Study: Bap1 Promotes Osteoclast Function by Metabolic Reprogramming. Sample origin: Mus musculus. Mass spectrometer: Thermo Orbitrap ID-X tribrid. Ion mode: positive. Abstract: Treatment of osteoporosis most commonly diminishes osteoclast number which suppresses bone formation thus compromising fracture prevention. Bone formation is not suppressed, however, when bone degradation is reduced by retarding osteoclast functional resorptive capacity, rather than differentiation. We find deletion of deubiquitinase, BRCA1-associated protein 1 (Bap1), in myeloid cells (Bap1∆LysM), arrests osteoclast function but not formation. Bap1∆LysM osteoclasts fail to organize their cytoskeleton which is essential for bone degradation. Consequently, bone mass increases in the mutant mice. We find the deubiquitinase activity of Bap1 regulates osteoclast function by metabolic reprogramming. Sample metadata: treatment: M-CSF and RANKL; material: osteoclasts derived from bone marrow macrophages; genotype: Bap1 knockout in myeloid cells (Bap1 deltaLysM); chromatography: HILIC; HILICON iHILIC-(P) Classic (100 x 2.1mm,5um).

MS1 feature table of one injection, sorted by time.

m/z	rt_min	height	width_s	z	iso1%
213.094	14.48	2.7e3	16	-	-
180.066	14.48	2.6e3	16	-	-
434.846	14.48	2.5e3	76	-	-
134.060	14.48	2.4e3	23	-	-
144.982	14.51	1.6e5	8	-	-
160.097	14.51	3.0e3	47	-	-
112.062	14.51	2.6e3	10	-	-
186.124	14.51	2.5e3	22	-	-
96.081	14.51	2.4e3	26	-	-
199.152	14.51	2.1e3	31	-	-
168.113	14.51	2.1e3	20	-	-
74.096	14.54	6.2e4	8	-	-
83.060	14.54	3.3e4	8	-	-
115.070	14.54	3.4e3	20	-	-
162.034	14.54	2.8e3	18	-	-
102.129	14.54	2.1e3	20	-	-
136.062	14.58	6.0e4	18	-	-
84.045	14.58	2.9e4	14	-	-
151.097	14.58	1.3e4	182	-	-
115.075	14.58	5.3e3	12	-	-
97.065	14.58	5.3e3	61	-	-
460.849	14.58	3.6e3	103	-	-
155.107	14.58	3.3e3	45	-	-
171.076	14.58	2.8e3	23	-	-
259.975	14.58	2.7e3	12	-	-
82.065	14.58	2.0e3	24	-	-
355.954	14.61	3.2e3	76	-	-
193.108	14.61	2.6e3	20	-	-
315.971	14.64	2.3e3	33	-	-
113.060	14.68	3.2e3	35	-	-
138.103	14.68	2.9e3	41	-	-
442.839	14.68	2.6e3	27	-	-
208.133	14.68	2.4e3	18	-	-
456.854	14.68	2.4e3	22	-	-
198.953	14.71	9.7e4	33	-	-
74.096	14.71	5.8e4	16	-	-
518.840	14.71	3.9e3	22	-	-
116.002	14.71	2.7e3	24	-	-
520.817	14.71	2.6e3	12	-	-
274.944	14.71	2.5e3	10	-	-
